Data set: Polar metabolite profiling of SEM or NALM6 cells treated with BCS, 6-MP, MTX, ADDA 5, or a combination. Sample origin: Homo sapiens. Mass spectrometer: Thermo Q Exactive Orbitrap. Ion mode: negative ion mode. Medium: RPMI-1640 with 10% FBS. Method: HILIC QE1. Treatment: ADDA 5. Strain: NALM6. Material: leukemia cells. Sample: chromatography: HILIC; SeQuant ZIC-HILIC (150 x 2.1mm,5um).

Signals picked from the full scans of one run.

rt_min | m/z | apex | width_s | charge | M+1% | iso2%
3.28 | 109.983 | 1.5e6 | 8 | - | - | -
3.28 | 287.998 | 1.4e6 | 5 | - | - | -
3.28 | 218.990 | 1.4e6 | 11 | - | - | -
3.28 | 412.956 | 1.3e6 | 7 | - | - | -
3.28 | 168.013 | 1.3e6 | 10 | - | - | -
3.28 | 83.991 | 1.3e6 | 13 | - | - | -
3.28 | 383.966 | 1.2e6 | 5 | - | - | -
3.28 | 364.992 | 1.2e6 | 3 | - | - | -
3.28 | 218.104 | 1.1e6 | 6 | - | - | -
3.28 | 176.018 | 9.7e5 | 10 | - | - | -
3.28 | 307.009 | 9.4e5 | 5 | - | - | -
3.28 | 231.954 | 9.2e5 | 5 | - | - | -
3.28 | 137.036 | 9.2e5 | 10 | - | - | -
3.28 | 139.964 | 8.7e5 | 8 | - | - | -
3.28 | 383.953 | 6.5e5 | 6 | - | - | -
3.28 | 394.758 | 6.5e5 | 5 | - | - | -
3.31 | 166.015 | 8.2e5 | 8 | - | - | -
3.31 | 242.176 | 7.6e5 | 5 | - | - | -
3.31 | 230.004 | 6.8e5 | 5 | - | - | -
3.33 | 243.990 | 5.7e6 | 5 | - | - | -
3.33 | 259.967 | 1.1e6 | 8 | - | - | -
3.36 | 394.931 | 5.4e6 | 10 | - | - | -
3.36 | 229.977 | 4.7e6 | 3 | - | - | -
3.36 | 261.966 | 2.9e6 | 8 | - | - | -
3.36 | 395.172 | 1.3e6 | 6 | - | - | -
3.36 | 257.952 | 1.3e6 | 5 | - | - | -
3.36 | 306.962 | 1.2e6 | 4 | - | - | -
3.36 | 230.995 | 8.6e5 | 3 | - | - | -
3.36 | 307.015 | 6.1e5 | 8 | - | - | -
3.36 | 257.929 | 4.8e5 | 4 | - | - | -
3.38 | 642.948 | 1.1e6 | 5 | - | - | -
3.39 | 185.969 | 6.0e6 | 14 | - | - | -
3.39 | 189.992 | 5.8e6 | 10 | - | - | -
3.39 | 154.981 | 4.4e6 | 6 | - | - | -
3.39 | 98.743 | 4.0e6 | 8 | - | - | -
3.39 | 154.997 | 3.3e6 | 8 | - | - | -
3.39 | 124.987 | 2.5e6 | 17 | - | - | -
3.39 | 201.021 | 2.4e6 | 14 | - | - | -
3.39 | 322.981 | 2.0e6 | 17 | - | - | -
3.39 | 185.987 | 1.6e6 | 6 | - | - | -
3.39 | 161.036 | 1.0e6 | 6 | - | - | -
3.41 | 171.988 | 7.0e6 | 14 | - | - | -
3.41 | 641.945 | 6.4e6 | 8 | - | - | -
3.41 | 625.950 | 5.2e6 | 6 | - | - | -
3.41 | 321.985 | 5.2e6 | 6 | - | - | -
3.41 | 520.964 | 4.6e6 | 10 | 1 | 22 | -
3.41 | 228.997 | 4.3e6 | 5 | - | - | -
3.41 | 123.994 | 4.2e6 | 10 | - | - | -
3.41 | 366.970 | 3.7e6 | 12 | - | - | -
3.41 | 234.970 | 3.3e6 | 6 | - | - | -
3.41 | 139.986 | 3.1e6 | 10 | - | - | -
3.41 | 135.030 | 3.1e6 | 6 | - | - | -
3.41 | 257.872 | 3.0e6 | 11 | - | - | -
3.41 | 169.988 | 2.9e6 | 8 | - | - | -
3.41 | 235.978 | 2.9e6 | 7 | - | - | -
3.41 | 335.017 | 2.7e6 | 4 | - | - | -
3.41 | 340.954 | 2.5e6 | 6 | - | - | -
3.41 | 197.977 | 2.5e6 | 10 | - | - | -
3.41 | 212.018 | 2.5e6 | 14 | - | - | -
3.41 | 412.956 | 2.1e6 | 6 | - | - | -
3.41 | 151.994 | 1.9e6 | 5 | - | - | -
3.41 | 263.972 | 1.7e6 | 9 | - | - | -
3.41 | 383.966 | 1.5e6 | 5 | - | - | -
3.41 | 302.015 | 1.3e6 | 4 | - | - | -
3.41 | 305.979 | 1.3e6 | 5 | - | - | -
3.41 | 237.977 | 1.3e6 | 3 | - | - | -
3.41 | 244.008 | 1.1e6 | 6 | - | - | -
3.41 | 364.992 | 1.1e6 | 5 | - | - | -
3.41 | 310.977 | 1.0e6 | 6 | - | - | -
3.41 | 246.970 | 9.4e5 | 5 | - | - | -
3.41 | 323.983 | 9.2e5 | 6 | - | - | -
3.41 | 275.014 | 6.5e5 | 5 | - | - | -
3.44 | 153.992 | 5.2e6 | 8 | - | - | -
3.47 | 162.002 | 6.4e6 | 10 | - | - | -
3.47 | 277.975 | 6.0e6 | 6 | - | - | -
3.47 | 228.979 | 5.6e6 | 10 | - | - | -
3.47 | 289.954 | 5.3e6 | 11 | - | - | -
3.47 | 260.969 | 4.8e6 | 4 | - | - | -
3.47 | 277.995 | 4.7e6 | 12 | - | - | -
3.47 | 256.974 | 3.7e6 | 6 | - | - | -
3.47 | 278.984 | 3.3e6 | 10 | - | - | -
3.47 | 225.997 | 3.2e6 | 7 | - | - | -
3.47 | 236.969 | 3.2e6 | 9 | - | - | -
3.47 | 398.967 | 2.9e6 | 4 | - | - | -
3.47 | 91.728 | 2.1e6 | 6 | - | - | -
3.47 | 105.021 | 2.1e6 | 10 | - | - | -
3.47 | 198.986 | 2.0e6 | 5 | - | - | -
3.47 | 226.009 | 1.9e6 | 5 | - | - | -
3.47 | 230.995 | 1.6e6 | 5 | - | - | -
3.47 | 242.005 | 1.4e6 | 6 | - | - | -
3.48 | 261.662 | 1.3e6 | 6 | - | - | -
3.49 | 301.012 | 6.2e6 | 6 | - | - | -
3.49 | 261.996 | 3.4e6 | 6 | - | - | -
3.49 | 364.991 | 8.9e5 | 3 | - | - | -
3.60 | 338.958 | 7.2e6 | 3 | 1 | 16 | 18
3.60 | 410.960 | 6.6e6 | 3 | - | - | -
3.60 | 228.997 | 5.3e6 | 4 | 1 | 23 | -
3.60 | 319.969 | 5.2e6 | 3 | - | - | -
3.60 | 87.885 | 4.9e6 | 8 | - | - | -
3.60 | 365.975 | 4.5e6 | 3 | - | - | -
3.60 | 234.970 | 4.0e6 | 4 | - | - | -
3.60 | 458.909 | 2.9e6 | 7 | - | - | -
3.60 | 291.957 | 2.4e6 | 4 | - | - | -
3.60 | 220.974 | 2.0e6 | 4 | - | - | -
3.60 | 258.997 | 2.0e6 | 6 | - | - | -
3.60 | 382.948 | 1.9e6 | 13 | - | - | -
3.60 | 366.970 | 1.9e6 | 3 | - | - | -
3.60 | 241.975 | 1.8e6 | 4 | - | - | -
3.60 | 286.972 | 1.7e6 | 3 | - | - | -
3.60 | 322.980 | 1.5e6 | 6 | - | - | -
3.60 | 416.947 | 1.4e6 | 5 | - | - | -
3.60 | 412.956 | 1.3e6 | 3 | - | - | -
3.60 | 88.004 | 1.2e6 | 6 | - | - | -
3.60 | 302.015 | 1.2e6 | 5 | - | - | -
3.60 | 231.954 | 9.9e5 | 6 | - | - | -
3.60 | 259.959 | 9.2e5 | 4 | - | - | -
3.62 | 277.944 | 1.7e6 | 8 | - | - | -
3.62 | 626.954 | 1.1e6 | 8 | - | - | -
3.62 | 364.991 | 9.8e5 | 6 | - | - | -
3.65 | 115.004 | 6.7e6 | 5 | - | - | -
3.68 | 138.002 | 4.5e6 | 11 | - | - | -
3.68 | 170.010 | 4.4e6 | 8 | - | - | -
3.68 | 310.978 | 7.2e5 | 9 | - | - | -
3.68 | 275.014 | 4.5e5 | 13 | - | - | -
3.68 | 246.970 | 4.3e5 | 13 | - | - | -
3.70 | 309.985 | 7.1e6 | 8 | - | - | -
3.70 | 794.935 | 5.6e6 | 6 | - | - | -
3.70 | 234.985 | 3.9e6 | 13 | - | - | -
3.70 | 258.008 | 3.6e6 | 12 | - | - | -
3.70 | 170.958 | 3.6e6 | 6 | - | - | -
3.70 | 202.987 | 3.5e6 | 6 | - | - | -
3.70 | 226.010 | 3.2e6 | 13 | - | - | -
3.70 | 277.990 | 2.6e6 | 5 | - | - | -
3.70 | 120.999 | 2.1e6 | 6 | - | - | -
3.70 | 243.991 | 2.0e6 | 3 | - | - | -
3.70 | 189.979 | 2.0e6 | 10 | - | - | -
3.70 | 394.924 | 1.8e6 | 10 | - | - | -
3.70 | 214.995 | 1.8e6 | 6 | - | - | -
3.70 | 394.909 | 1.6e6 | 5 | - | - | -
3.70 | 395.171 | 1.3e6 | 3 | - | - | -
3.73 | 153.992 | 6.0e6 | 13 | - | - | -
3.73 | 214.987 | 4.8e6 | 13 | - | - | -
3.73 | 177.979 | 4.7e6 | 11 | - | - | -
3.73 | 114.968 | 4.0e6 | 10 | - | - | -
3.73 | 188.984 | 3.8e6 | 13 | - | - | -
3.73 | 139.985 | 3.4e6 | 11 | - | - | -
3.73 | 201.021 | 3.3e6 | 10 | - | - | -
3.73 | 207.983 | 3.0e6 | 6 | - | - | -
3.73 | 335.017 | 2.7e6 | 12 | - | - | -
3.73 | 220.974 | 2.3e6 | 2 | - | - | -
3.73 | 205.982 | 2.2e6 | 8 | - | - | -
3.73 | 87.996 | 2.1e6 | 6 | - | - | -
3.73 | 139.023 | 1.8e6 | 13 | - | - | -
3.73 | 350.987 | 1.7e6 | 5 | - | - | -
3.73 | 274.001 | 1.0e6 | 8 | - | - | -
3.76 | 174.002 | 4.3e6 | 19 | - | - | -
3.76 | 242.005 | 1.6e6 | 3 | - | - | -
3.76 | 395.015 | 1.5e6 | 11 | - | - | -
3.76 | 244.007 | 1.1e6 | 6 | - | - | -
3.81 | 309.985 | 7.0e6 | 3 | - | - | -
3.81 | 228.979 | 6.7e6 | 12 | - | - | -
3.81 | 258.004 | 6.7e6 | 5 | - | - | -
3.81 | 305.971 | 6.6e6 | 11 | - | - | -
3.81 | 234.970 | 4.8e6 | 12 | - | - | -
3.81 | 257.956 | 4.5e6 | 6 | - | - | -
3.81 | 154.997 | 3.4e6 | 6 | - | - | -
3.81 | 394.916 | 2.3e6 | 5 | - | - | -
3.81 | 111.986 | 2.0e6 | 6 | - | - | -
3.81 | 263.972 | 1.8e6 | 6 | - | - | -
3.81 | 416.947 | 1.5e6 | 5 | - | - | -
3.83 | 292.965 | 6.5e6 | 5 | - | - | -
3.83 | 625.950 | 5.6e6 | 6 | - | - | -
3.84 | 259.970 | 3.9e6 | 11 | - | - | -
3.84 | 294.961 | 9.0e5 | 3 | - | - | -
3.84 | 242.005 | 5.7e5 | 3 | - | - | -
3.86 | 138.002 | 5.5e6 | 10 | - | - | -
3.89 | 229.959 | 5.9e6 | 3 | - | - | -
3.89 | 307.004 | 4.3e6 | 14 | - | - | -
3.89 | 321.985 | 3.3e6 | 7 | - | - | -
3.89 | 307.000 | 3.1e6 | 10 | - | - | -
3.89 | 258.028 | 1.8e6 | 8 | - | - | -
3.89 | 416.947 | 1.7e6 | 5 | - | - | -
3.89 | 310.978 | 1.6e6 | 6 | - | - | -
3.89 | 429.936 | 1.5e6 | 3 | - | - | -
3.89 | 262.983 | 1.2e6 | 5 | - | - | -
3.91 | 258.999 | 3.4e6 | 8 | - | - | -
3.91 | 395.173 | 7.0e5 | 6 | - | - | -
3.93 | 381.971 | 5.5e5 | 8 | - | - | -
3.94 | 134.007 | 5.7e6 | 54 | - | - | -
3.94 | 236.969 | 4.2e6 | 11 | - | - | -
3.94 | 256.974 | 4.2e6 | 4 | - | - | -
3.94 | 200.013 | 3.2e6 | 8 | - | - | -
3.94 | 226.010 | 2.8e6 | 13 | - | - | -
3.94 | 134.047 | 2.6e6 | 10 | - | - | -
3.94 | 241.974 | 2.6e6 | 13 | - | - | -
3.94 | 87.995 | 2.4e6 | 8 | - | - | -
3.94 | 259.963 | 2.2e6 | 6 | - | - | -
3.94 | 237.977 | 2.0e6 | 31 | - | - | -
3.94 | 153.007 | 1.9e6 | 11 | - | - | -
3.94 | 275.014 | 1.5e6 | 3 | - | - | -
